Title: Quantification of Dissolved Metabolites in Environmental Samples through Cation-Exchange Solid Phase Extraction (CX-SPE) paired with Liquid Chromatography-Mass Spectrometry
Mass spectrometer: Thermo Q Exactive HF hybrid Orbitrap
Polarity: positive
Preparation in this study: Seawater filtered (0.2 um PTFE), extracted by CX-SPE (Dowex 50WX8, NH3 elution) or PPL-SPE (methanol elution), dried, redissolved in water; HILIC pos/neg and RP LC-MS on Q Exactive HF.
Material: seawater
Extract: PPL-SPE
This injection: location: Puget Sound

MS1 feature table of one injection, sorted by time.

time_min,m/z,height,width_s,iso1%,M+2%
10.70,165.077,3.4e4,14,-,-
10.70,171.088,3.2e4,18,-,-
10.70,132.077,2.9e4,6,-,-
10.70,381.109,2.9e4,42,-,-
10.70,103.051,2.8e4,36,-,-
10.70,469.704,2.7e4,64,-,-
10.70,161.092,2.5e4,29,-,-
10.70,159.113,2.4e4,23,-,-
10.70,153.066,2.2e4,26,-,-
10.70,164.118,2.0e4,21,-,-
10.70,226.211,1.8e4,13,-,-
10.70,157.134,1.7e4,28,-,-
10.70,180.102,1.7e4,14,-,-
10.70,89.108,1.6e4,11,-,-
10.72,127.087,1.3e5,5,-,-
10.72,226.122,6.5e4,144,-,-
10.72,335.158,2.2e4,53,-,-
10.72,121.076,2.2e4,82,-,-
10.72,369.101,1.9e4,46,-,-
10.73,157.170,2.1e4,131,-,-
10.75,314.017,3.1e4,63,-,-
10.75,252.025,3.0e4,162,-,-
10.76,90.055,3.9e4,82,-,-
10.76,261.121,2.4e4,82,-,-
10.76,213.037,2.1e4,18,-,-
10.76,397.398,1.9e4,33,-,-
10.76,313.996,1.8e4,228,-,-
10.83,158.092,2.1e4,4,-,-
10.83,128.071,2.0e4,9,-,-
10.83,164.093,1.8e4,9,-,-
10.83,84.081,1.8e4,41,-,-
10.83,209.103,1.7e4,6,-,-
10.84,105.045,9.5e4,14,-,-
10.84,149.060,1.9e4,42,-,-
10.86,133.063,2.5e4,21,-,-
10.86,311.123,2.0e4,18,-,-
10.91,246.108,5.1e4,12,-,-
10.91,91.042,2.0e4,180,-,-
10.91,213.160,1.7e4,16,-,-
10.91,341.086,1.6e4,17,-,-
